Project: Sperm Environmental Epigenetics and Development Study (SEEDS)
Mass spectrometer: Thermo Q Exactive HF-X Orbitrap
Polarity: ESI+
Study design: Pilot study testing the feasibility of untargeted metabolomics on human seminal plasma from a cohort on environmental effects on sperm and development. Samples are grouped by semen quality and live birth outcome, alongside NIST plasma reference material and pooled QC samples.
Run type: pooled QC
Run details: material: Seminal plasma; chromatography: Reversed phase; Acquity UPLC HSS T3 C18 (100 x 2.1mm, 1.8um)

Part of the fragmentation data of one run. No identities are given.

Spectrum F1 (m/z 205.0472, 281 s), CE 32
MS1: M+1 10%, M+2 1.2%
Peak m/z:
53.051 112.113 118.066 130.143 144.082 146.060 159.094 172.986 188.070 190.997 205.047
Relative:
6 6 9 7 10 55 7 17 100 27 72

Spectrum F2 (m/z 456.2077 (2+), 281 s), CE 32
Peak m/z:
72.081 84.044 84.081 102.055 118.086 129.102 240.135 267.058 355.161 391.687 397.669 406.673 435.232 447.203 447.704 456.208 568.268 667.345
Relative:
41 29 7 22 6 17 7 7 15 11 20 13 7 77 28 100 6 7

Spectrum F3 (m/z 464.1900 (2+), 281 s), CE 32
Peak m/z:
70.065 72.081 84.045 86.097 110.071 226.104 342.155 348.137 350.137 399.670 405.651 406.149 414.656 425.868 455.186 455.685 464.191 638.297
Relative:
31 60 30 41 19 20 25 18 18 24 44 18 33 19 77 33 100 21

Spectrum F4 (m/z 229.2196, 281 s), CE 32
Peak m/z:
69.070 70.065 86.096 116.071
Relative:
2 7 57 100

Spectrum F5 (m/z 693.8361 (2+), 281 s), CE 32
Peak m/z:
101.071 110.071 129.102 157.097 183.150 185.092 195.088 216.098 276.156 620.309 620.806 637.296 637.798 684.830 685.329 693.839 961.447 1176.551
Relative:
5 15 7 4 4 3 3 3 7 5 3 15 9 5 3 100 3 4

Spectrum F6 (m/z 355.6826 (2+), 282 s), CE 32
Peak m/z:
55.055 72.081 84.045 84.081 86.096 129.102 181.061 210.089 222.123 224.079 226.119 227.067 240.136 272.125 284.086 318.680 333.688 337.153
Relative:
6 100 18 6 5 29 9 4 7 4 10 6 4 6 11 5 5 13

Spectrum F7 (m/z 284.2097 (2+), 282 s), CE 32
Peak m/z:
58.065 84.044 84.081 112.112 182.996 193.018 208.990 209.993 237.989 243.044 255.998 256.987 257.685 267.019 275.207 275.702 284.210 286.010
Relative:
14 36 21 37 35 26 24 100 32 17 22 30 16 14 29 22 73 24

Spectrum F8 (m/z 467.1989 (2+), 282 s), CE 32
Peak m/z:
72.081 84.045 84.081 110.071 129.103 267.060 324.165 337.153 408.648 417.170 417.661 426.162 448.191 458.188 467.200 568.265 667.336 911.423
Relative:
26 9 7 11 8 6 6 8 6 6 13 6 7 13 100 7 10 14

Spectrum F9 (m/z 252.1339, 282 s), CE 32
Peak m/z:
63.031 63.038 136.062 138.053 139.056 154.084 154.113 155.087 162.078 188.058 192.052 193.020 206.068 234.063
Relative:
3 3 5 100 86 42 2 53 12 3 4 3 4 3

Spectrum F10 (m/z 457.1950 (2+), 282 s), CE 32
Peak m/z:
72.081 84.044 84.081 86.097 102.055 110.071 116.071 129.103 229.155 355.164 392.184 398.171 398.667 407.177 439.187 447.704 448.199 448.693
Relative:
25 15 5 26 12 6 59 9 100 4 4 12 4 6 6 40 17 5

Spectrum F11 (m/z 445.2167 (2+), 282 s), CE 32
Peak m/z:
72.081 84.045 84.081 102.055 118.086 129.102 226.118 227.065 239.152 240.134 337.149 355.161 361.211 383.152 471.254 472.245 489.263 754.332
Relative:
100 34 15 20 22 65 10 12 16 22 25 57 21 12 12 19 15 12

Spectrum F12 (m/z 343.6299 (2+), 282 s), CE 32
Peak m/z:
84.081 85.028 86.097 87.055 88.040 110.072 129.101 130.066 147.082 159.091 183.112 188.072 201.124 201.164 229.120 249.119 303.122 305.601
Relative:
20 11 24 26 13 16 7 14 6 8 7 7 100 9 31 6 10 9

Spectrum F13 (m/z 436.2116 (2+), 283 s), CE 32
Peak m/z:
72.081 84.045 84.081 101.071 118.086 129.102 226.119 239.150 240.134 284.089 337.151 355.162 361.209 372.187 383.155 472.240 489.265 754.330
Relative:
100 21 21 10 21 60 12 14 19 9 32 61 19 8 11 12 10 12

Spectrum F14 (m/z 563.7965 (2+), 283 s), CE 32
Peak m/z:
84.045 84.081 87.055 101.071 106.050 110.071 129.102 141.102 185.092 199.071 212.102 217.082 260.124 554.262 563.797 678.328 678.660 867.469
Relative:
70 76 17 17 72 57 91 25 20 17 16 28 94 16 100 29 19 34

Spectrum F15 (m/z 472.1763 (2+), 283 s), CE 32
Peak m/z:
70.029 72.081 84.045 84.081 102.055 110.072 118.086 129.102 240.136 338.110 355.158 404.632 411.657 413.635 454.163 454.665 463.169 463.669
Relative:
19 100 44 65 18 44 14 80 21 16 19 20 17 16 55 26 85 26

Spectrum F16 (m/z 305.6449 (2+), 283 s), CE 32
Peak m/z:
72.081 84.045 84.081 91.054 110.071 119.073 129.103 136.076 148.076 207.087 215.602 218.870 220.881 224.114 240.137 262.136 373.171 447.216
Relative:
13 26 19 16 17 14 54 100 22 12 14 18 10 23 11 12 14 11

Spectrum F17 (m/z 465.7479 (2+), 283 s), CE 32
Peak m/z:
72.081 84.044 84.081 86.096 102.055 110.071 129.102 130.050 147.076 201.123 226.117 231.100 259.092 354.165 459.224 459.560 460.249 583.279
Relative:
48 62 37 100 24 22 55 25 29 49 19 25 21 22 21 30 41 18

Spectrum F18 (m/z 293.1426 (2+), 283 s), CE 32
Peak m/z:
70.065 84.044 86.097 110.071 120.081 166.060 186.090 213.099 223.083 230.129 231.111 232.624 235.120 246.623 258.124 284.139 284.635 310.149
Relative:
35 28 16 90 100 16 23 53 31 26 94 57 29 22 14 62 24 48

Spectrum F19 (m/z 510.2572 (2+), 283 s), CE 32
Peak m/z:
72.081 84.044 84.081 86.096 101.070 105.066 110.072 129.102 166.061 234.124 251.152 460.276 481.731 481.986 505.503 505.751 506.000 510.257
Relative:
10 32 50 32 11 10 100 39 20 13 19 14 11 12 13 14 12 38

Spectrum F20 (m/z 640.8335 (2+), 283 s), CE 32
Peak m/z:
110.072 129.102 140.069 166.098 185.092 222.122 235.092 251.138 268.142 273.122 332.144 521.272 523.257 567.307 631.826 632.319 632.527 640.833
Relative:
9 27 6 9 3 3 3 4 5 3 8 3 4 3 6 5 4 100

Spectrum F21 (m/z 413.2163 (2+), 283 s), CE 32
Peak m/z:
72.081 84.044 84.080 86.097 88.039 110.072 129.102 141.103 156.077 159.077 183.115 201.123 202.126 301.141 474.591 474.930 493.278 527.262
Relative:
10 11 35 79 22 100 48 10 20 13 11 88 11 14 56 44 10 11

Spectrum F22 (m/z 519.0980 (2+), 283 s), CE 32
Peak m/z:
72.081 84.045 84.081 86.096 101.071 102.055 105.066 110.071 129.102 136.077 141.066 156.077 159.076 187.073 477.241 578.898 683.825 684.322
Relative:
48 46 42 42 18 30 18 100 54 23 39 16 52 29 19 17 22 28

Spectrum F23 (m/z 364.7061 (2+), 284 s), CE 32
Peak m/z:
52.359 72.081 73.478 84.081 85.447 86.097 110.072 112.851 129.102 136.049 205.080 251.137
Relative:
35 52 45 71 39 80 100 46 80 96 55 81

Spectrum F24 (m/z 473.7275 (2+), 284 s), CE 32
Peak m/z:
72.081 84.044 84.081 101.071 102.055 118.086 124.040 129.102 141.066 159.077 187.072 226.119 239.150 240.134 355.161 361.208 380.696 760.384
Relative:
65 29 21 14 37 17 21 55 78 100 68 14 21 25 17 27 19 35

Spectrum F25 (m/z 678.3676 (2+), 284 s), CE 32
Peak m/z:
110.071 129.102 130.050 147.077 201.124 229.118 234.109 266.161 343.161 414.198 561.816 564.304 605.335 669.365 669.860 678.368 692.402 829.449
Relative:
19 18 6 6 21 7 6 6 8 8 3 4 3 4 7 100 3 5

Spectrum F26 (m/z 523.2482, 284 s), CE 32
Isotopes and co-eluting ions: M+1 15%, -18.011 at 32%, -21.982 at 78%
Peak m/z:
110.072 216.048 273.118 523.248
Relative:
4 3 100 45

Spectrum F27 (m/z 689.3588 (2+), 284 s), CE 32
Peak m/z:
110.071 129.102 173.128 183.113 201.123 229.118 296.198 584.600 584.930 585.261 622.293 622.625 680.850 689.359 851.436 876.394 876.894 877.393
Relative:
13 12 7 10 24 4 7 11 10 5 6 5 4 100 5 27 25 11

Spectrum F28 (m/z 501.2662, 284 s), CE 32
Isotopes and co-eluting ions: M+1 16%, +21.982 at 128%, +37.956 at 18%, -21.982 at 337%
Peak m/z:
72.081 84.044 84.081 102.055 110.072 129.103 141.066 159.076 187.073 216.049 273.119
Relative:
7 3 4 3 3 4 4 5 3 2 100

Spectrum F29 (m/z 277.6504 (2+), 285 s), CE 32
Peak m/z:
56.050 70.065 74.060 84.044 110.071 116.071 120.081 157.151 161.091 166.087 167.089 231.113 235.118 251.148 253.130 320.172 338.184 453.242
Relative:
12 11 74 57 87 31 100 24 19 82 9 64 12 24 11 15 23 14

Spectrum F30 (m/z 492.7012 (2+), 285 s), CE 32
Peak m/z:
72.081 84.044 84.081 102.055 141.066 159.076 187.072 226.102 283.616 342.155 350.134 376.651 399.669 434.162 443.166 443.667 492.701 645.818
Relative:
28 10 8 11 15 17 9 11 9 20 9 9 21 11 42 11 100 9

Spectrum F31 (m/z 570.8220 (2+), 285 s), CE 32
Peak m/z:
84.081 86.096 87.056 110.071 129.102 130.086 147.113 201.124 229.118 248.158 266.162 343.160 349.207 414.199 561.817 562.315 570.823 614.363
Relative:
12 15 6 30 18 6 8 44 10 6 9 7 6 6 9 8 100 7

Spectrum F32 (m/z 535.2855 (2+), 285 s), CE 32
Peak m/z:
84.081 86.096 98.097 110.071 112.112 129.102 129.137 203.103 204.106 240.135 244.092 407.292 420.246 517.414 535.278 754.378 867.467 868.477
Relative:
27 10 6 7 17 33 12 100 5 9 5 10 5 8 48 6 26 10

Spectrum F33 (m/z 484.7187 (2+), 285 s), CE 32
Peak m/z:
72.081 84.045 84.081 102.055 124.040 129.102 141.066 159.076 187.072 324.080 391.686 426.177 435.186 484.719 550.261 568.268 667.333 782.368
Relative:
15 10 5 12 9 9 25 27 13 10 13 6 14 100 5 6 5 14

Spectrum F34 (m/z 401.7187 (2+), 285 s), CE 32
Peak m/z:
72.081 84.045 84.081 86.096 102.055 129.102 147.113 185.165 195.077 213.088 226.119 231.098 241.082 261.157 332.193 354.166 431.262 544.348
Relative:
53 42 20 100 27 59 28 18 16 15 18 20 18 32 84 23 38 18

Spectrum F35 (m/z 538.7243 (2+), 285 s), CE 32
Peak m/z:
84.044 84.081 87.055 101.071 110.071 112.112 129.138 130.065 132.076 133.061 159.092 186.088 226.082 227.065 243.108 244.092 301.113 410.316
Relative:
31 25 29 24 30 28 18 42 19 100 16 26 28 22 38 35 21 17

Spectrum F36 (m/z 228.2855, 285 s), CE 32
Peak m/z:
69.070 70.065 86.096 116.071
Relative:
3 9 65 100

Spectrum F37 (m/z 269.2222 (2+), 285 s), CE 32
Peak m/z:
58.065 81.070 84.081 98.096 99.081 112.112 129.139 202.667 210.054 211.179 251.704 260.217 260.709 261.210 269.222 293.222 409.310 421.354
Relative:
22 63 27 13 47 53 13 17 14 15 19 16 52 14 100 10 12 15

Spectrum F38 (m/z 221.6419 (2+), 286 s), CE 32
Peak m/z:
67.152 70.065 86.096 101.366 116.071 161.013 163.040 191.971 197.104 214.130 299.219 327.212 384.558 416.470
Relative:
6 54 24 6 100 8 10 6 77 69 13 10 6 6

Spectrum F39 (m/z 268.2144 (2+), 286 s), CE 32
Peak m/z:
58.065 81.070 84.081 98.096 99.081 112.112 129.139 201.659 210.052 210.173 210.675 219.138 250.696 259.208 259.702 268.214 291.208 419.335
Relative:
21 100 31 17 77 69 22 39 9 30 9 15 16 16 24 75 18 24

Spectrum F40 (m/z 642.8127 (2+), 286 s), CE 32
Peak m/z:
110.071 127.087 129.102 141.102 169.097 186.124 214.119 536.258 546.773 590.291 590.789 633.806 634.309 642.813 955.487 972.443 1071.510 1072.508
Relative:
48 7 5 10 9 50 20 5 7 9 5 14 11 100 8 8 13 5

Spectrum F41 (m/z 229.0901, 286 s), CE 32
Peak m/z:
69.070 70.065 86.096 116.071
Relative:
3 7 57 100

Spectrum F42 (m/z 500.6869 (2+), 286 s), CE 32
Peak m/z:
70.065 72.081 84.044 84.081 86.096 101.071 102.055 110.071 129.102 141.066 159.077 187.072 226.118 273.119 491.686 494.551 500.683 620.803
Relative:
24 19 22 30 11 7 11 34 46 7 11 8 8 100 8 5 17 6

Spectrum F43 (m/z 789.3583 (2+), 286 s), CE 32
Peak m/z:
110.071 129.103 235.084 253.094 292.128 349.128 350.116 482.161 674.819 675.318 698.820 780.347 780.845 781.338 789.356 1096.539 1097.532 1211.568
Relative:
26 5 3 9 3 3 3 4 10 7 3 4 9 6 100 5 3 3

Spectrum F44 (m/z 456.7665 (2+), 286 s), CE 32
Peak m/z:
70.065 84.081 86.096 88.040 110.071 116.071 129.102 130.087 141.065 147.113 158.093 186.088 229.154 266.160 447.763 448.253 456.766 614.363
Relative:
6 20 40 7 38 62 24 8 7 8 17 11 100 7 7 12 65 8

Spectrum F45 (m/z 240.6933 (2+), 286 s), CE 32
Peak m/z:
70.065 72.081 84.081 86.097 158.125 165.133 174.139 179.131 214.170 214.670 222.682 223.174 226.046 227.020 229.001 243.021 391.296 409.302
Relative:
22 100 18 18 18 49 25 17 85 19 24 90 23 64 63 28 31 70

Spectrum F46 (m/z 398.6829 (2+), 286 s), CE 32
Peak m/z:
70.065 84.044 84.081 86.097 88.039 101.070 110.072 116.925 129.102 131.512 144.568 156.076 201.124 455.250
Relative:
25 37 34 56 22 14 100 12 52 12 11 22 68 16

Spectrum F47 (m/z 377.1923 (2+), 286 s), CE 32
Peak m/z:
72.081 84.044 84.081 86.097 88.040 102.055 110.071 129.102 130.049 132.101 136.076 147.078 186.123 240.134 246.081 248.133 302.803 443.591
Relative:
22 26 51 100 18 12 16 88 24 11 26 18 15 17 22 32 18 11

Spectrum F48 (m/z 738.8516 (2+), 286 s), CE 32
Peak m/z:
102.055 129.102 241.081 259.092 355.162 477.244 552.292 576.311 609.809 610.302 674.329 674.832 691.339 729.848 730.338 738.856 819.431 947.497
Relative:
6 11 6 5 7 6 9 10 12 6 21 11 8 18 12 100 7 6

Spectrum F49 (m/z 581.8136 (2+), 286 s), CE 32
Peak m/z:
84.044 84.081 86.096 101.071 106.050 110.072 129.067 129.102 195.080 212.104 217.081 240.099 569.573 569.903 575.254 575.580 575.916 581.805
Relative:
95 61 19 29 58 100 22 49 29 29 32 19 20 19 33 32 20 24

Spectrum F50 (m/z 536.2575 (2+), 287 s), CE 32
Peak m/z:
84.045 84.081 86.096 98.097 110.071 112.112 129.103 129.139 133.061 187.143 201.126 203.103 244.094 407.289 517.407 518.412 528.229 536.252
Relative:
23 100 78 30 93 99 52 68 24 26 21 38 23 48 34 22 24 78

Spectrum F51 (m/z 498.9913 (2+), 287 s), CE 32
Peak m/z:
70.065 72.081 84.045 84.081 86.097 101.071 110.072 129.103 157.098 183.114 185.093 201.122 247.094 296.199 298.176 477.241 609.808 610.307
Relative:
52 52 36 34 100 22 69 51 24 35 34 19 22 51 18 17 20 16

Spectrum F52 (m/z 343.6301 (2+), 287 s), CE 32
Peak m/z:
70.029 86.096 87.055 88.040 99.008 110.071 130.065 156.077 159.091 185.055 201.124 229.116 253.092 283.602 296.593 305.597 306.100 457.180
Relative:
16 21 39 23 13 48 29 18 18 14 100 26 20 17 13 48 12 16

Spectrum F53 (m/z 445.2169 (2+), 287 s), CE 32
Peak m/z:
72.081 84.045 84.081 86.097 88.039 101.071 102.054 110.071 118.087 129.103 130.050 147.077 159.077 186.123 201.124 240.135 337.154 355.163
Relative:
42 73 66 49 14 16 15 53 9 100 21 17 14 9 56 9 8 21

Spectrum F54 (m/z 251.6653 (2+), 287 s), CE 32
Peak m/z:
84.045 84.081 86.097 87.100 129.067 129.102 130.087 131.089 138.053 139.055 147.113 147.140 148.116 154.084 197.129 198.132 215.139 260.197
Relative:
14 38 100 4 12 21 62 4 93 5 62 3 3 51 30 3 5 14

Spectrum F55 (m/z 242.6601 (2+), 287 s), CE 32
Peak m/z:
84.044 84.081 86.096 87.100 104.107 129.066 129.102 130.087 147.113 156.048 183.912 193.132 197.129 201.923 227.942 228.999 260.196 274.189
Relative:
13 57 100 4 4 10 17 60 48 5 15 4 24 5 4 5 7 3

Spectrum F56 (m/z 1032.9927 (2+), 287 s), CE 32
Peak m/z:
173.128 183.113 195.087 201.123 428.178 758.353 814.866 815.367 823.870 876.386 876.884 930.449 980.461 1023.972 1024.475 1032.981 1067.505 1751.734
Relative:
2 3 3 3 3 2 2 2 2 9 5 2 2 3 3 100 2 3

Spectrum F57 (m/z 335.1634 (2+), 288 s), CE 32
Peak m/z:
60.045 70.065 72.044 74.060 110.072 118.050 141.066 160.060 166.061 187.071 187.108 205.081 251.150 303.154 320.172 324.165 338.180 437.246
Relative:
14 35 22 38 100 34 12 12 16 14 69 39 43 14 13 24 16 15

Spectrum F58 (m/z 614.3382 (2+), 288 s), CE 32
Peak m/z:
86.096 87.055 110.072 129.102 201.124 225.108 229.119 230.153 266.161 343.163 414.205 561.819 562.323 564.330 605.323 605.822 614.333 701.393
Relative:
9 4 33 29 27 4 6 3 6 7 4 12 7 4 3 5 100 5

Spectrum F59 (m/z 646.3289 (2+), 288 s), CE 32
Peak m/z:
101.071 110.072 129.102 130.050 143.118 145.060 147.077 171.112 216.136 218.114 234.108 275.135 362.168 637.306 637.802 643.331 930.472 1145.590
Relative:
12 15 25 55 15 7 100 9 8 20 8 8 20 7 6 7 8 11

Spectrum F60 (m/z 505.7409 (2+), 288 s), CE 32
Peak m/z:
70.065 72.081 84.045 84.081 86.097 101.071 102.054 105.066 110.072 129.067 129.101 159.079 439.549 482.716 499.878 500.234 709.824 710.323
Relative:
80 20 48 62 58 22 24 22 100 15 85 15 14 15 22 18 21 18

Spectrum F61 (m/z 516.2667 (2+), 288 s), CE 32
Peak m/z:
72.081 86.096 110.071 173.130 183.113 187.144 201.125 247.588 296.195 438.702 465.742 543.581 549.580 549.915 584.601 584.921 622.283 827.862
Relative:
23 43 11 16 12 13 15 8 10 12 11 9 23 10 100 32 10 14

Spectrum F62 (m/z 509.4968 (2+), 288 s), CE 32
Peak m/z:
72.081 84.044 84.081 101.071 102.055 110.071 129.102 130.050 147.077 166.061 186.123 220.108 237.135 240.136 294.157 500.279 647.333 655.839
Relative:
19 47 32 19 17 34 88 88 100 24 13 17 38 24 11 16 12 11

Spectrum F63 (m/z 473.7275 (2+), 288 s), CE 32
Peak m/z:
72.081 84.044 84.081 101.071 102.055 110.072 118.086 124.040 129.102 141.066 159.076 187.072 239.151 240.135 355.162 361.210 489.268 760.389
Relative:
56 36 36 19 48 21 21 18 84 72 100 82 26 23 16 27 15 34

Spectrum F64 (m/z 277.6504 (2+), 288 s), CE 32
Peak m/z:
56.050 70.065 74.060 84.044 86.096 110.072 116.071 120.081 121.084 161.092 218.081 231.113 235.119 251.151 253.132 320.172 338.185 453.246
Relative:
5 4 31 12 18 35 12 100 7 5 4 12 5 7 4 4 11 7

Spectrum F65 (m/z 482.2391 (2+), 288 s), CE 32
Peak m/z:
72.081 83.060 84.045 84.081 86.096 88.039 101.072 110.072 129.102 133.061 225.099 419.854 462.295 472.975 477.740 477.985 478.231 482.241
Relative:
8 6 21 46 7 9 8 100 31 8 6 5 7 6 17 19 11 47

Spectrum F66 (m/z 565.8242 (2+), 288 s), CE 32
Peak m/z:
84.081 86.096 129.102 130.050 147.077 186.123 215.139 234.109 240.134 243.135 371.231 419.225 444.759 484.314 548.269 565.825 647.338 760.421
Relative:
31 26 100 8 11 17 11 11 13 7 6 10 18 8 12 97 14 10

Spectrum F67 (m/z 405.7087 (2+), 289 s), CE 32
Peak m/z:
84.081 86.096 87.055 95.060 110.071 112.111 129.102 136.087 156.077 164.081 227.139 292.140 327.171 375.200 383.714 384.212 454.923 521.286
Relative:
39 63 26 15 76 17 44 52 25 27 30 22 20 22 100 34 14 14

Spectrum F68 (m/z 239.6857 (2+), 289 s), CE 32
Peak m/z:
58.066 84.081 112.113 129.102 157.118 166.122 199.146 213.162 213.664 222.167 222.669 225.043 226.045 227.023 230.680 231.175 239.686 421.308
Relative:
13 6 8 22 6 9 10 51 13 100 24 32 7 8 23 12 8 8

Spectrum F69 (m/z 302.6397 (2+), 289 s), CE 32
Peak m/z:
72.081 81.070 85.028 90.055 95.086 110.071 123.080 136.077 166.062 225.112 228.114 258.118 273.134 284.102 301.130 352.163 400.199 515.226
Relative:
28 24 100 64 13 84 15 51 27 24 20 15 22 33 99 26 25 26

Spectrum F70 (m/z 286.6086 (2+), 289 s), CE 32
Peak m/z:
88.039 110.071 130.065 146.060 159.092 170.060 188.071 206.093 225.098 233.596 235.082 236.067 246.088 253.093 254.601 255.095 263.606 264.108
Relative:
16 53 100 8 21 20 48 31 13 10 8 11 18 43 16 13 51 14

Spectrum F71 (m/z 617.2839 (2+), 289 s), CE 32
Peak m/z:
101.071 102.055 129.102 130.050 147.077 217.082 234.109 239.152 240.134 241.083 259.093 355.161 552.762 553.267 576.296 608.272 617.284 975.483
Relative:
20 70 39 90 95 24 77 15 17 16 53 33 33 15 17 15 100 24

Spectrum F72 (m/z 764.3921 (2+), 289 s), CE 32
Peak m/z:
110.071 129.102 130.050 147.077 166.061 209.138 218.114 220.108 237.135 294.156 362.168 691.357 691.852 755.392 755.880 764.394 1166.623 1291.643
Relative:
18 7 17 29 15 6 8 12 31 11 9 12 5 6 6 100 6 7

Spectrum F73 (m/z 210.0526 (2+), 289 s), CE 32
Peak m/z:
52.480 149.962 164.108 179.919 182.058 183.912 188.048 192.103 196.924 197.927 201.660
Relative:
11 19 13 12 100 16 26 20 12 13 17

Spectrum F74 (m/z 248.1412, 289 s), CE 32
Peak m/z:
60.081 61.084 118.066 119.069 144.080 145.085 146.060 147.064 188.071 189.074
Relative:
29 8 3 3 3 7 19 32 28 100
